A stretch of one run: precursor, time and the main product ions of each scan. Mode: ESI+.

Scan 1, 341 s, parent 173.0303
over 20% at m/z 122.0193 132.0036 150.0143.
5 to 20% at m/z 99.0033.
up to 5% at m/z 173.0302.

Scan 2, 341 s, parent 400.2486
over 20% at m/z 215.1673 400.2489.
5 to 20% at m/z 200.1433 214.1596.
up to 5% at m/z 117.0547 144.0806 187.1353 212.1440 270.2218 365.1612.

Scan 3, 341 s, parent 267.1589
over 20% at m/z 123.0806 145.1010 191.1059 203.1437 231.1383 249.1486 267.1583.
5 to 20% at m/z 107.0856 109.0651 119.0854 121.0630 121.1010 133.1011 151.0759 151.1118 161.0964 171.1172 175.0016 179.1061 209.1173 221.1177 249.1107.

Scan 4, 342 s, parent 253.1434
over 20% at m/z 95.0858 105.0336 107.0856 109.0649 119.0857 121.1012 123.0806 133.1015 147.1171 161.0960 175.1119 189.1277 193.1225 201.0337 207.1379 217.1224 227.0498 230.0063 235.1331 253.1420.
5 to 20% at m/z 149.0961 183.0229.

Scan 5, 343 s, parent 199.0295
over 20% at m/z 106.9920 125.0026 158.0030 176.0135.
5 to 20% at m/z 97.0077.
up to 5% at m/z 78.9972 148.0186.

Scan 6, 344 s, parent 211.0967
over 20% at m/z 105.0336 149.0599.
5 to 20% at m/z 95.0492 99.0442 109.0648 109.1013 123.0806 123.1170 135.0804 151.0758 151.1119 165.0914 165.1273 193.1227.
up to 5% at m/z 93.0700 95.0854 105.0699 107.0855 133.1014 147.1171 153.0911 175.1119.

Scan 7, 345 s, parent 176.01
over 20% at m/z 97.0077 106.9920 125.0026 158.0031.
5 to 20% at m/z 148.0186 166.0292 176.0136.
up to 5% at m/z 78.9972.

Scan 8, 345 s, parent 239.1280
over 20% at m/z 85.0286 97.0649 109.0649 109.1013 111.0806 113.0598 123.0443 123.0807 137.0962 139.0755 153.0912 161.0961 163.0755 175.1119 179.1068 181.0861 193.1225 203.1066 221.1172 239.1262.
5 to 20% at m/z 95.0855 133.1012.

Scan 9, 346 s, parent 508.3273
over 20% at m/z 110.0966 490.3168 508.3295.
5 to 20% at m/z 434.3250 472.3055.
up to 5% at m/z 81.0703 93.0700 401.1484.

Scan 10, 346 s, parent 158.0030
over 20% at m/z 97.0077 106.9920 125.0025.
5 to 20% at m/z 78.9972.
up to 5% at m/z 148.0185.

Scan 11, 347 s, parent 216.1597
over 20% at m/z 135.1170 152.1436 198.1491.
5 to 20% at m/z 93.0701 97.0649 107.0856 141.0911 153.1276 163.1120 170.1542 180.1384 181.1225 199.1331.
up to 5% at m/z 81.0701 95.0857 121.1013.

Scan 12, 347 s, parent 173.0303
over 20% at m/z 122.0193 150.0143.
5 to 20% at m/z 99.0033 132.0036.
up to 5% at m/z 173.0302.

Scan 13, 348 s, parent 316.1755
over 20% at m/z 107.0857 109.0648 135.0805 153.0910 175.1121 177.0911 195.1016 203.1058 213.1127 221.1168 229.1827 235.1325 241.1081 253.1439 263.1275 271.1544 281.1380 299.1491.
5 to 20% at m/z 193.1222 207.1384 214.1592 217.1223.

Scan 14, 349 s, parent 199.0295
over 20% at m/z 106.9920 125.0026 158.0030 176.0135.
5 to 20% at m/z 97.0077.
up to 5% at m/z 78.9972 148.0186.

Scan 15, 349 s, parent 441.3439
over 20% at m/z 100.1122 170.1544 182.1545 198.1490 209.1649 210.1493 244.2018 297.2543 314.2812 337.2133 424.3168 441.3436.
5 to 20% at m/z 88.1121 109.0649 119.0856 128.0707 140.0712 227.1755 228.1600 336.2283 354.2393 423.3333.

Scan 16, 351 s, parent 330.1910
over 20% at m/z 169.0862 313.1647.
5 to 20% at m/z 109.0651 123.0807 127.0754 185.0810 195.1025 237.1123 267.1596 295.1536.
up to 5% at m/z 97.0651 125.0598 249.1488.

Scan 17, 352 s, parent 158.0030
over 20% at m/z 97.0077 106.9920 125.0026.
5 to 20% at m/z 78.9972.
up to 5% at m/z 148.0186.

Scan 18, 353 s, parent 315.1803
over 20% at m/z 83.0857 107.0856 109.0650 109.1012 111.0443 123.1170 125.0962 127.0755 135.0804 143.1068 153.0909 165.1272 171.1018 181.1593 209.1533 251.1642 269.1753 297.1696.
5 to 20% at m/z 163.1484 191.1435 223.1701 279.1593.

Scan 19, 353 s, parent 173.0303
over 20% at m/z 122.0193 132.0036 150.0143.
5 to 20% at m/z 99.0033.
up to 5% at m/z 173.0302.

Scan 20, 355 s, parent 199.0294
over 20% at m/z 106.9921 125.0026 158.0031 176.0136.
5 to 20% at m/z 97.0077.
up to 5% at m/z 78.9973 148.0187.

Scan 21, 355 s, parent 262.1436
over 20% at m/z 85.0650 262.1435.
5 to 20% at m/z 178.0865.
up to 5% at m/z 99.0805 173.0061 177.0920 239.0886.

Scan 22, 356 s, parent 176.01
over 20% at m/z 97.0077 106.9920 125.0026 158.0031.
5 to 20% at m/z 148.0186 166.0293 176.0136.
up to 5% at m/z 78.9972.

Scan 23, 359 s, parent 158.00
over 20% at m/z 97.0077 106.9920 125.0025.
5 to 20% at m/z 78.9972.
up to 5% at m/z 148.0185.

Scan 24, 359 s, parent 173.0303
over 20% at m/z 122.0193 132.0036 150.0143.
5 to 20% at m/z 99.0033.
up to 5% at m/z 173.0302.

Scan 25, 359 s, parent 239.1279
over 20% at m/z 111.0442 111.0805.
5 to 20% at m/z 109.0649 113.0599 121.1013 123.0804 133.1013 137.0963 161.0962 175.1122 179.1069 181.0863 193.1225 221.1173 239.1270.
up to 5% at m/z 93.0699 107.0855 119.0858 135.0805 147.1171 151.1118 203.1065.

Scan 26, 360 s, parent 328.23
over 20% at m/z 214.1593 229.1828 328.2273.

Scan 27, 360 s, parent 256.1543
over 20% at m/z 111.0442 111.0806 193.1226 239.1281.
5 to 20% at m/z 109.0649 121.1013 189.1276 207.1382 221.1177.
up to 5% at m/z 113.0598 123.0806 161.1329 175.1119.

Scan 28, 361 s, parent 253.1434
over 20% at m/z 87.0805 93.0698 107.0856 111.0806 119.0857 123.0805 133.1012 135.0806 137.0596 137.0963 149.0235 151.1114 153.0914 175.1120 189.1277 193.1226 195.1018 207.1382 217.1227 230.0772 235.1331 253.1426.

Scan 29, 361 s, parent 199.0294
over 20% at m/z 106.9920 125.0026 158.0030 176.0135.
5 to 20% at m/z 97.0077.
up to 5% at m/z 148.0186.

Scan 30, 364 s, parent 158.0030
over 20% at m/z 97.0076 106.9919 125.0025.
5 to 20% at m/z 78.9972.
up to 5% at m/z 148.0184.

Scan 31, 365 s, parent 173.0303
over 20% at m/z 122.0193 150.0143.
5 to 20% at m/z 99.0033 132.0036.
up to 5% at m/z 173.0302.

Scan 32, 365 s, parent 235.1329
over 20% at m/z 113.0598 121.1013 149.0963 189.1275 207.1382 235.1325.
5 to 20% at m/z 107.0855 119.0856 123.0804 131.0857 133.1010 147.0807 147.1168 152.0832 161.1327 165.1278 175.1119 177.0915 188.9732 189.0435 206.9837 217.1217.

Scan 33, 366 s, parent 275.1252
over 20% at m/z 210.9508 275.1255.
5 to 20% at m/z 84.9599 228.9616 252.0909.
up to 5% at m/z 166.9952 167.9949 173.0057 182.9897 183.9913 192.9407 208.9549 229.1223 230.1173 257.1532.

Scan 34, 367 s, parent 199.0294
over 20% at m/z 106.9920 125.0026 158.0031 176.0135.
5 to 20% at m/z 97.0077.
up to 5% at m/z 78.9972 148.0186.

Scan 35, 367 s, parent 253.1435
over 20% at m/z 113.0598 123.0805 235.1330 253.1429.
5 to 20% at m/z 93.0700 107.0856 119.0855 121.1012 125.0597 133.1013 135.0804 147.1170 149.0964 161.0965 161.1330 175.1119 189.1275 193.1223 195.1018 207.1380 217.1225.
up to 5% at m/z 137.0959.

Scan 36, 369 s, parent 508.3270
over 20% at m/z 110.0966 490.3170 508.3274.
5 to 20% at m/z 434.3255 472.3061.
up to 5% at m/z 82.0655 82.9312 89.0795 97.0648 123.0808 161.0970 255.9033 394.9827 490.2457.

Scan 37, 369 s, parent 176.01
over 20% at m/z 97.0077 106.9920 125.0026 158.0030.
5 to 20% at m/z 148.0185 166.0292 176.0136.
up to 5% at m/z 78.9972.

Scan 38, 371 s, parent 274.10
over 20% at m/z 166.9953 173.0060 182.9902 251.0892.
5 to 20% at m/z 168.9748.
up to 5% at m/z 154.9953 183.1020.

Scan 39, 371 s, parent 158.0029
over 20% at m/z 97.0076 106.9919 125.0025.
5 to 20% at m/z 78.9972.
up to 5% at m/z 148.0185.

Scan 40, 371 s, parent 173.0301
over 20% at m/z 122.0193 132.0036 150.0143.
5 to 20% at m/z 99.0033.
up to 5% at m/z 173.0302.

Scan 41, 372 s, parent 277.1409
over 20% at m/z 212.9465 230.9572 277.1409.
5 to 20% at m/z 84.9599.
up to 5% at m/z 102.9703 119.0858 121.1011 123.0798 161.0965 168.9915 169.9909 171.1169 173.0963 175.1114 184.9858 185.9871 189.1274 215.1427 217.1220 231.1386 254.0873 259.1324.

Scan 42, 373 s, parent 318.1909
over 20% at m/z 97.0650 99.0442 101.0598 115.0755 157.0864.
5 to 20% at m/z 95.0856 109.0652 109.1013 113.0599 123.0806 125.0600 137.0964 165.0918 212.9475 230.9576 301.1642 318.1928.
up to 5% at m/z 127.0756 179.1069 183.1016.

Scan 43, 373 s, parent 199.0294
over 20% at m/z 106.9920 125.0026 158.0031 176.0135.
5 to 20% at m/z 97.0077.
up to 5% at m/z 78.9972 148.0186.

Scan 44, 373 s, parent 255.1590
over 20% at m/z 93.0701 107.0857 109.1013 119.0857 121.1014 123.1170 133.1014 135.1169 149.1329 151.1120 159.1171 161.0965 173.1327 177.1275 179.1065 191.1433 201.1277 208.9795 209.1538 219.1384 237.1486 255.1588.

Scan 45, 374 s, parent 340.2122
over 20% at m/z 91.0543 117.0699 131.0857 304.1903 317.1130 322.2014.
5 to 20% at m/z 79.0545 81.0701 93.0700 105.0700 107.0492 107.0856 119.0857 129.0699 133.1012 143.0856 145.1013 157.1013 159.1171 171.1169 286.1799 340.2133.

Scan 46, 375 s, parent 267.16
over 20% at m/z 119.0857 121.1014 123.0806 161.0961 179.1065 189.1282 203.1433 207.1378 221.1537 231.1382 249.1485 267.1586.
5 to 20% at m/z 107.0856 109.0644 135.0808 145.1016 161.1325 163.1116 175.0020 191.1068 221.1175 244.1034.

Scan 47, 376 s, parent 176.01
over 20% at m/z 97.0077 106.9920 125.0026 158.0031.
5 to 20% at m/z 148.0185 166.0293 176.0136.
up to 5% at m/z 78.9972 130.0080.

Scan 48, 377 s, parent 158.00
over 20% at m/z 97.0077 106.9920 125.0025.
5 to 20% at m/z 78.9972.
up to 5% at m/z 148.0185.

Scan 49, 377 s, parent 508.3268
over 20% at m/z 110.0966 490.3171 508.3279.
5 to 20% at m/z 434.3257 472.3065.
up to 5% at m/z 81.0701 93.0698 416.3152 462.3211.

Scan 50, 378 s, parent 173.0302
over 20% at m/z 122.0193 132.0036 150.0143.
5 to 20% at m/z 99.0033.
up to 5% at m/z 173.0302.

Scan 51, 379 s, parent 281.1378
over 20% at m/z 107.0856 111.0443 123.0805 135.0809 151.0757 175.1121 189.1276 193.1228 217.1228 221.1175 223.0969 224.9412 235.1328 239.1280 263.1279 281.1373.
5 to 20% at m/z 105.0701 121.0651 133.1013 151.1120 177.1275 203.1067.

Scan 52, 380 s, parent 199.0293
over 20% at m/z 106.9920 125.0026 158.0031 176.0136.
5 to 20% at m/z 97.0077.
up to 5% at m/z 78.9973 148.0186.

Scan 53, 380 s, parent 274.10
over 20% at m/z 166.9954 173.0060 182.9903 251.0892.
5 to 20% at m/z 107.0857 168.9748 179.1070 207.1018 213.9857 225.1124 241.9812 243.1227.
up to 5% at m/z 161.0963 174.9852 206.0067 233.1150 251.1218.

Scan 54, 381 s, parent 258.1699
over 20% at m/z 111.0806 113.0598 223.1333 241.1437.
5 to 20% at m/z 177.1276 195.1381 205.1226.
up to 5% at m/z 121.1013 258.1693.

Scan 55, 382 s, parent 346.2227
over 20% at m/z 87.0441 89.0598 91.0544.
5 to 20% at m/z 93.0699 97.0651 107.0854 109.1011 111.0802 131.0702 133.0865 153.0907 169.0864 329.1966.
up to 5% at m/z 87.0393 101.0591 113.0598 123.0803 137.0960 149.0971 225.2332 237.7634 305.1367.

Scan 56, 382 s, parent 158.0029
over 20% at m/z 97.0077 106.9920 125.0026.
5 to 20% at m/z 78.9972.
up to 5% at m/z 148.0186.

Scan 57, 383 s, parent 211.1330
over 20% at m/z 85.0650 107.0857 109.0650 113.0598 123.1169 135.0806 147.1170 151.1120 175.1120 193.1225.
5 to 20% at m/z 81.0701 95.0857 109.1013 119.0857 121.1012 123.0805 133.1013 137.0962 165.0915 165.1277 211.1327.
up to 5% at m/z 99.0441.

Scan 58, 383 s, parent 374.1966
over 20% at m/z 85.0650 290.1385 374.1970.
5 to 20% at m/z 109.0649 123.0804 169.0865 228.1015 272.1285 299.1483 356.1858.
up to 5% at m/z 97.0648.

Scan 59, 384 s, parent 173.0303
over 20% at m/z 122.0193 132.0037 150.0143.
5 to 20% at m/z 99.0033.
up to 5% at m/z 173.0303.

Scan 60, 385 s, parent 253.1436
over 20% at m/z 85.0287 107.0860 109.0650 109.1014 113.0597 119.0857 121.1013 123.0806 125.0600 133.1013 147.1172 149.0963 151.1122 175.1123 177.0916 188.9731 189.1276 193.1226 207.1384 217.1229 235.1331 253.1428.

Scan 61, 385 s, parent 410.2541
over 20% at m/z 231.1383 259.1329 291.1589 392.2443.
5 to 20% at m/z 177.0912 189.1277 213.1275 217.1228 241.1231 263.1640 277.1432 378.2280.
up to 5% at m/z 85.0651 115.0757 171.1170 195.1169 215.1437.

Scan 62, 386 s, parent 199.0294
over 20% at m/z 106.9920 125.0026 158.0031 176.0135.
5 to 20% at m/z 97.0077.
up to 5% at m/z 78.9972 148.0186.

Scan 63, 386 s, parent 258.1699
over 20% at m/z 111.0806 113.0598 223.1333 241.1437.
5 to 20% at m/z 177.1276 195.1381 205.1225.
up to 5% at m/z 121.1014.

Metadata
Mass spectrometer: Q-Exactive
Sample: extract: filtered (DOM); run type: medium control; material: culture dissolved organic matter
Data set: Pseudonitzschia Metabolomes
Repository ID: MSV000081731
